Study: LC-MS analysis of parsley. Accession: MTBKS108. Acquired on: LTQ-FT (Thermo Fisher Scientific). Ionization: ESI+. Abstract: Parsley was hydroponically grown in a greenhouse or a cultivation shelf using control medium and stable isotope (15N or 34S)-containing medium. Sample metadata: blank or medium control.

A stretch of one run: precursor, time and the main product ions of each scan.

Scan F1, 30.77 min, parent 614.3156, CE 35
# m/z	I [%]
307.3787	62
314.8218	17
331.3585	21
419.7684	13
457.9579	35
487.5393	12
498.3587	17
510.1197	39
531.1827	29
535.1105	19
548.6733	24
549.7646	14
567.7718	76
569.2282	7
571.2112	64
574.9790	19
586.7970	23
587.4374	23
591.8801	55
595.9864	84
597.1224	100
601.4260	28
604.5577	40
605.2759	32
606.9792	21
608.3333	7

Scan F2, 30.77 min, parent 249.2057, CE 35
# m/z	I [%]
97.0041	1
100.9018	9
114.8993	24
117.0382	13
125.0410	1
161.0998	2
164.9092	1
173.0095	100
175.0005	8
191.1236	2
193.2151	5
202.9536	4
204.9021	2
206.9841	8
208.0794	7
208.9143	1
213.1170	1
221.0914	5
225.7560	1
226.9747	2
231.1542	16
232.8292	2
237.8822	1

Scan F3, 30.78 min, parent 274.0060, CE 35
# m/z	I [%]
109.0638	11
138.1720	3
141.0912	5
150.0884	8
151.1654	2
158.0897	4
163.1302	17
164.1450	7
175.1349	5
176.0669	6
201.0837	6
203.1582	17
211.0819	5
217.2083	13
217.9886	8
228.2211	3
230.0446	16
233.0091	88
236.1594	2
238.0110	3
239.2639	2
250.2562	11
250.9617	22
253.0961	15
255.0563	74
256.0571	100
256.8672	13
258.3008	5

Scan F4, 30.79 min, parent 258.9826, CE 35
# m/z	I [%]
129.1260	1
149.1778	1
164.9635	1
175.0942	1
184.1843	2
184.9498	5
194.7729	1
202.9564	2
216.1782	2
217.8819	100
227.0738	4
230.9968	4
234.9765	2
235.8662	5
241.0580	15
241.9545	2

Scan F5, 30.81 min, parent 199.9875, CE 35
# m/z	I [%]
157.8604	1
158.8955	100
181.9405	2

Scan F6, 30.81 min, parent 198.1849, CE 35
# m/z	I [%]
66.9679	22
69.0550	47
70.9834	12
72.0225	25
79.0171	25
81.0410	43
82.9701	100
84.9943	12
86.0287	12
93.0333	49
95.0500	60
97.0940	76
100.0598	41
104.9825	26
106.0145	20
106.9740	59
109.1293	15
110.9496	35
114.0927	32
118.9744	12
121.0444	52
125.1183	20
128.0383	31
138.9803	9
157.0654	78
163.1069	11
180.0765	34
181.1058	9

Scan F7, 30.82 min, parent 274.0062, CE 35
# m/z	I [%]
101.0475	3
128.0107	5
149.1891	10
159.0423	7
161.0202	11
165.0862	5
185.9733	10
190.1195	5
191.2435	5
199.1840	16
203.1095	3
204.1504	6
213.1487	15
214.9324	8
217.2445	10
218.1519	18
220.2700	4
232.8252	89
242.7302	32
245.0189	7
246.9276	3
250.9154	28
255.0731	67
256.0757	100
256.9003	9
258.2845	6
259.1488	4
265.8210	13

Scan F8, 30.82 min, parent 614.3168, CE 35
# m/z	I [%]
193.8609	8
286.9132	6
433.0957	5
458.0366	27
487.9186	21
488.7171	11
494.7427	17
500.7499	29
527.7974	16
534.1690	10
560.1336	17
566.8555	34
567.5417	9
568.2809	80
572.3586	12
578.3461	15
579.7305	18
584.2388	85
586.1412	5
595.1995	65
596.0035	100
596.9608	73
599.1577	6
603.8492	11
604.9390	48

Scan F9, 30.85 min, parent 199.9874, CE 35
# m/z	I [%]
111.0336	1
158.8847	100
182.0035	2

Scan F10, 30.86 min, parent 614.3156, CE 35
# m/z	I [%]
345.8571	31
355.2730	6
390.3040	15
457.1978	20
501.9563	13
516.0030	14
528.8537	18
531.7780	24
551.7791	9
556.9483	7
558.8688	9
568.1700	100
569.0744	33
572.4481	28
585.5785	16
590.6522	87
595.8420	51
596.8851	95

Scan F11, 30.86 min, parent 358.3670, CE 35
# m/z	I [%]
106.0644	33
116.1468	5
188.2279	21
198.0244	6
198.7919	10
228.0011	3
229.0872	5
250.0173	6
260.1619	5
269.2339	3
270.1375	6
274.2348	8
286.3049	27
289.3527	2
297.3611	11
312.2725	40
314.3633	80
314.9875	10
315.7897	9
317.0359	100
318.0237	39
321.7320	10
324.7233	11
325.3466	16
334.2076	17
336.9662	12
342.2285	5

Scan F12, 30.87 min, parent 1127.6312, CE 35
# m/z	I [%]
793.0031	28
995.5256	66
1049.2454	100
1091.6497	62
1122.6841	25

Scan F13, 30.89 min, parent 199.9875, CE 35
# m/z	I [%]
158.8743	100
182.1538	1

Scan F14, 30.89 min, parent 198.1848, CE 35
# m/z	I [%]
67.0355	22
68.9439	41
71.9969	18
79.0074	18
81.0200	59
83.0540	100
86.0386	21
93.0642	45
95.0825	36
97.0529	99
100.0650	33
104.9768	30
105.9608	37
106.9908	52
108.9969	14
111.0561	30
114.0155	34
120.1635	14
121.0895	43
125.0464	19
128.1402	24
135.0329	10
139.0561	9
142.0943	10
156.8318	97
163.1501	17
180.0847	34
181.1691	11

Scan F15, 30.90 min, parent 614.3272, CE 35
# m/z	I [%]
289.2586	12
308.2982	29
317.3352	27
357.4249	17
473.7943	18
491.0615	35
517.9881	10
521.1956	55
545.6393	17
551.7922	13
567.9683	54
569.4545	29
571.1475	12
572.5136	24
575.9281	26
586.3027	84
586.9811	15
587.7773	82
595.6862	100
596.3987	83
597.2476	10

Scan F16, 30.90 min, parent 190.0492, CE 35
# m/z	I [%]
95.1333	2
96.0113	1
108.9296	2
116.9341	1
129.8435	4
144.0133	6
146.9179	4
147.8698	4
149.0005	100
162.1795	2
166.9120	6
171.8982	37
173.1323	3
173.9545	2
175.0915	4

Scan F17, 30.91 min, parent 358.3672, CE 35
# m/z	I [%]
102.1091	15
106.0861	24
120.1017	2
192.0304	2
213.2422	4
244.2207	2
258.9327	3
273.9675	2
282.1181	4
295.0835	1
297.2505	6
298.2814	7
300.3167	6
303.9702	11
315.9403	10
316.9548	22
317.8126	16
322.8795	11
329.8741	2
330.7035	3
335.2137	23
337.9701	3
339.7774	100
343.2025	8
347.9314	3
349.3019	9

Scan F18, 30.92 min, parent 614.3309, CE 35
# m/z	I [%]
404.4191	34
407.2131	55
421.4574	25
431.3237	39
505.6807	11
507.1786	41
521.4726	16
526.0072	32
548.4543	64
560.5757	54
564.6314	98
568.1830	27
569.0926	35
570.0496	59
571.7764	23
573.0002	84
577.6728	11
585.2364	25
586.2645	44
587.4354	100
588.7733	34
595.8612	39
596.7825	16
597.4105	10

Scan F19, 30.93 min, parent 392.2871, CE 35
# m/z	I [%]
120.8809	16
133.1264	4
148.9089	100
150.0280	75
166.9608	17
167.9390	31
195.8717	5
207.1952	5
263.7921	7
267.1093	5
279.3364	15
280.2070	25
287.1915	8
311.2378	6
313.0359	5
314.2487	5
322.1642	4
331.2400	9
347.2282	6
351.1699	4
351.8074	6
364.1716	15
368.4162	8
373.6974	46
375.0132	30
382.7446	14
384.1401	4
384.8691	11

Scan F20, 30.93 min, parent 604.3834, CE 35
# m/z	I [%]
207.1567	100
263.2029	73
343.1283	5
406.2696	4
434.0975	7
442.3722	5
475.1251	55
479.1813	3
494.2468	9
499.3505	7
507.6036	6
524.9861	10
530.9006	4
541.2342	7
557.7643	14
559.2558	12
561.1287	26
562.8922	7
575.5400	8
577.8582	4
582.4639	6
585.3402	8
586.1939	2
586.9403	18
587.8079	15
593.0438	7

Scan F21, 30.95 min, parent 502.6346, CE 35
# m/z	I [%]
214.1960	3
234.9360	4
280.9844	10
386.1204	4
389.0646	10
414.9978	3
419.5062	8
422.2413	14
432.9018	5
442.3488	11
455.8420	15
456.9307	33
461.1715	9
464.3336	5
465.9212	18
467.2046	20
483.6713	19
485.2327	100
492.6605	6
493.4307	39

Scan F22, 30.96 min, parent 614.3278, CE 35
# m/z	I [%]
295.7958	38
309.1937	38
327.2181	37
347.6714	9
412.1739	28
469.3465	8
485.4927	14
502.9459	40
504.4559	14
567.8722	91
569.5490	13
589.1063	42
593.6446	100
595.9523	94
597.1851	68
602.1663	16
604.8853	11

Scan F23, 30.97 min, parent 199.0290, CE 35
# m/z	I [%]
67.0008	6
68.9881	17
72.0193	7
79.0098	7
80.9864	18
83.0407	34
84.0777	5
86.0320	8
92.9919	11
94.9573	17
96.0547	4
97.0747	31
100.0694	11
104.9614	4
107.0480	18
109.0819	4
111.0649	21
114.0576	9
121.0727	17
125.1552	6
128.0579	9
135.1050	4
139.1499	4
156.0092	4
157.9758	100
163.1841	6
180.1037	6
181.0769	11

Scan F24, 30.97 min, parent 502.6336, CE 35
# m/z	I [%]
281.0801	22
298.9266	12
312.2636	25
362.8624	13
372.0883	28
442.4291	11
445.1781	22
447.7678	16
456.7404	100
461.3469	16
467.0735	37
472.7733	11
473.8361	36
484.4844	18
485.2357	85
491.0520	23

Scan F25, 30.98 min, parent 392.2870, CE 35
# m/z	I [%]
148.9725	100
150.0430	56
167.0215	18
168.0353	11
209.0121	2
261.3190	4
262.0593	3
278.8543	8
279.9393	35
302.1828	2
316.0637	2
324.7012	1
329.3181	11
332.9742	1
337.8874	4
347.3143	13
348.8076	1
351.0521	20
356.3701	2
364.0012	3
364.7713	1
371.3438	7
374.0417	9
375.0808	7
383.0877	13

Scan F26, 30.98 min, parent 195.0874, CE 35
# m/z	I [%]
89.0314	4
110.0072	2
124.1023	4
133.0158	8
135.0336	1
137.9984	100
151.0697	7
153.0130	1
153.9933	4
163.1190	3
167.1161	1
176.8888	11

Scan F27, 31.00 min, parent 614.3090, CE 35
# m/z	I [%]
195.1973	22
205.1905	12
242.8870	50
281.2958	4
403.6544	7
489.0861	9
489.6947	24
501.9646	10
517.9203	11
526.8327	18
552.0376	17
567.6613	48
570.6301	49
573.0233	26
573.7672	48
578.2725	70
586.9612	28
590.6055	14
594.0253	47
595.6479	100
596.2616	29
597.1417	33
598.8470	63
602.5291	28
603.8901	14

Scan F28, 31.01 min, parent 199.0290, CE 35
# m/z	I [%]
67.0294	4
69.0122	18
72.0122	8
79.0197	8
81.0177	14
83.1116	27
84.0355	4
86.0459	5
93.0507	14
95.0537	17
96.9713	31
100.0796	10
106.0923	3
106.9700	19
109.0815	5
111.0383	24
114.0560	14
121.0431	15
123.0895	4
124.0560	3
125.1185	4
128.1619	12
139.0625	5
156.1091	4
157.9857	100
163.2077	6
171.1725	4
181.0554	12

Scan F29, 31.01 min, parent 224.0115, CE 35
# m/z	I [%]
104.8881	1
121.0901	1
133.8859	2
137.0310	1
138.0247	3
139.0275	2
141.8350	2
149.0483	1
152.1767	16
153.1189	16
154.0760	6
177.0429	3
178.0133	3
181.1497	2
182.0134	6
182.9786	100
187.1641	2
188.1158	1
193.1069	1
193.8861	2
196.0709	3
200.9381	8
206.1993	12
207.1954	26
208.0782	20
209.1595	7
210.0331	2
211.9814	1

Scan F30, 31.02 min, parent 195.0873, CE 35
# m/z	I [%]
88.9778	4
107.0071	1
110.0354	2
132.9757	2
137.9859	100
151.0951	4
153.9719	3
162.9598	2
167.0390	1
177.1106	10

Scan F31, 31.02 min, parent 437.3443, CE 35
# m/z	I [%]
132.9712	2
148.9830	12
224.2395	14
240.2341	11
245.1358	6
261.8235	3
283.2937	20
306.1734	3
312.1379	3
329.1100	3
357.2708	3
368.0890	2
377.1700	2
377.8318	2
380.3875	4
391.3829	40
392.2672	100
392.9897	5
395.8154	15
397.1219	5
400.2322	7
407.8463	3
408.7990	6
409.4130	7
416.4980	7
419.0438	20
420.2533	7
423.3278	2

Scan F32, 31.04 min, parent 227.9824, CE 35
# m/z	I [%]
186.9816	100
209.9314	2

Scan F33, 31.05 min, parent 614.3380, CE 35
# m/z	I [%]
275.2862	14
282.2593	25
330.1159	9
366.9950	13
479.4510	27
500.8551	19
508.0994	5
511.5491	58
518.3968	9
540.5845	61
546.7023	13
567.9207	38
577.8491	26
591.2501	19
592.4389	18
596.0919	100
596.8583	32

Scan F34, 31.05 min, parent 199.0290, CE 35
# m/z	I [%]
67.0138	6
68.9462	13
71.0652	5
72.0337	6
78.9780	7
80.9592	16
83.0159	34
86.0375	6
92.9727	14
95.0639	16
95.9990	4
97.0228	30
97.9576	3
100.0276	8
107.0468	19
109.1208	4
111.1052	18
114.1178	13
121.0576	14
125.0439	7
128.1022	10
135.1378	5
139.1733	5
157.9734	100
163.1250	5
171.1872	4
180.1187	8
181.1620	11

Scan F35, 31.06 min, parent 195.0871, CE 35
# m/z	I [%]
88.9760	5
107.0445	1
110.1086	3
133.0762	6
135.0775	2
137.9831	100
149.0756	2
151.0812	4
153.0300	1
154.0726	4
163.0679	3
167.1000	3
176.9937	9

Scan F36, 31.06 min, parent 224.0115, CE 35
# m/z	I [%]
121.0016	3
125.0804	2
135.0515	1
138.9994	1
151.0605	2
152.1495	16
153.0717	20
165.0645	2
166.8482	1
168.1546	1
177.1005	2
180.9490	2
182.8725	100
193.9577	1
195.0408	3
196.1010	2
198.0798	2
206.1139	5
207.1232	29
208.0821	9
209.0641	2

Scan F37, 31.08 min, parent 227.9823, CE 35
# m/z	I [%]
145.0815	2
184.8425	1
186.9505	100
200.0751	1
209.1655	3
210.1822	3

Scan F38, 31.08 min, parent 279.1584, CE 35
# m/z	I [%]
149.0683	25
166.9160	8
201.0930	2
204.8590	100
233.0837	2
234.0539	1
237.3013	3
238.0555	7
261.1541	7

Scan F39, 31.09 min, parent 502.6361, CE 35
# m/z	I [%]
177.2076	9
265.2572	32
268.2731	9
281.2917	25
311.1070	36
336.8875	7
359.2081	17
381.2494	6
382.8902	15
386.8819	16
388.7609	12
407.2775	7
415.2987	32
428.2917	11
444.1432	47
457.4597	30
460.3192	49
463.9711	24
469.9416	19
484.9352	100
488.0520	7
493.8681	9
494.8566	14

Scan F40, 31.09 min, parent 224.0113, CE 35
# m/z	I [%]
85.0226	2
95.0451	4
97.0349	4
104.9907	2
117.1028	1
136.8216	1
138.1113	1
139.0255	2
145.0368	4
147.1753	1
149.0941	3
152.1801	13
153.1160	16
165.0293	2
166.1335	3
167.1333	1
167.9522	1
177.1049	3
177.9665	1
180.0576	2
180.9928	1
182.9678	100
191.9476	1
196.2426	3
206.1615	9
207.0655	24
208.1318	9
209.1155	1

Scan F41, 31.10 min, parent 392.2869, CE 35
# m/z	I [%]
114.1124	6
148.9950	100
150.0432	51
167.0652	27
168.0496	3
202.2103	2
227.1768	4
260.9269	12
280.1871	13
288.0568	2
297.9980	2
300.1616	4
305.3367	4
315.7761	4
322.1414	6
339.0591	2
346.0633	5
346.9726	6
348.6839	9
351.0753	19
356.3278	4
363.8970	2
373.2303	4
374.2043	25
378.3831	10
379.8893	8
382.2299	9

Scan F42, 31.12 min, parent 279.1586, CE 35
# m/z	I [%]
149.0513	35
167.0060	8
201.2257	1
204.7869	100
223.2303	1
233.1277	1
237.2755	2
237.9709	3
243.2422	2
251.0187	2
261.0764	5
262.2874	1

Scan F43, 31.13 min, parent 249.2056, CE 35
# m/z	I [%]
100.9573	6
114.9653	34
116.9813	13
133.0271	2
173.0078	100
174.9876	14
179.2218	1
191.1136	2
191.9362	1
192.9313	2
203.1066	7
205.1870	2
208.0222	5
208.7738	2
221.0908	4
225.9031	2
231.0529	19
232.8598	1

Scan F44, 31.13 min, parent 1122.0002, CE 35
# m/z	I [%]
451.3604	1
455.3764	3
552.4594	2
553.8085	4
567.2495	2
638.1511	1
655.1058	2
666.1743	3
666.9568	2
678.0035	2
746.1547	2
758.2178	3
767.3334	3
773.4349	2
778.0996	11
789.9835	5
799.1816	1
858.6715	2
878.1505	17
879.1320	4
880.4031	4
890.1713	37
891.3214	3
970.3375	3
990.1171	100
991.1217	9
1012.7065	1
1106.7389	1

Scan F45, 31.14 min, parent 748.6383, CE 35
# m/z	I [%]
540.6674	39
543.6972	61
614.7237	24
624.4241	85
661.4538	20
703.2173	12
704.6232	56
705.5981	26
710.1986	13
712.6835	19
730.5577	57
732.5234	100
733.6439	26
740.2900	40
746.7870	31

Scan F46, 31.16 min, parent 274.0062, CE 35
# m/z	I [%]
123.9901	5
130.9751	7
132.0983	5
134.1600	5
141.0282	6
146.8921	22
153.2012	6
156.1998	10
159.0143	28
163.0541	4
170.9858	5
189.1532	17
191.8248	13
197.2435	7
203.2491	16
216.9000	10
217.8519	10
219.9480	18
228.1296	7
231.2061	18
233.0220	100
237.3000	8
238.2477	12
245.2137	11
245.9893	3
250.8126	95
258.1894	11
259.2340	4

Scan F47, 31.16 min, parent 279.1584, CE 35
# m/z	I [%]
148.9456	35
167.0268	9
201.1413	1
205.0328	100
223.0538	2
232.9736	2
237.9158	4
243.1154	1
261.0706	9

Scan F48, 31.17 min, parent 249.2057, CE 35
# m/z	I [%]
97.1209	1
101.1129	4
114.9608	44
116.9688	12
131.0960	1
133.1093	2
144.0162	1
149.0766	2
159.0181	2
173.1242	100
175.0930	9
190.9389	2
193.0923	6
202.9207	7
205.2364	3
207.1346	3
208.0855	9
208.8824	2
221.1054	3
231.0990	24

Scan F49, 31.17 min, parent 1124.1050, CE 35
# m/z	I [%]
678.2780	100
679.4988	25
779.0658	60
992.1917	53
1043.6702	31
1051.8695	67
1054.0052	39
1077.9283	44
1106.2251	12

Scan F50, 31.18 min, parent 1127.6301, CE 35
# m/z	I [%]
1043.2024	100
1108.7168	100

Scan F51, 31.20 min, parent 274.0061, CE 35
# m/z	I [%]
106.9496	4
142.8144	6
145.8266	2
147.0201	13
152.0807	2
158.0474	4
159.9527	6
161.0647	15
162.9974	9
176.1168	3
189.1533	14
191.1994	9
200.0655	3
201.0327	2
202.0039	8
213.1782	6
215.2372	24
217.2292	19
219.1364	3
227.1292	2
228.1889	5
230.0135	12
231.1627	16
232.9978	100
237.2563	10
238.1774	12
255.3098	84
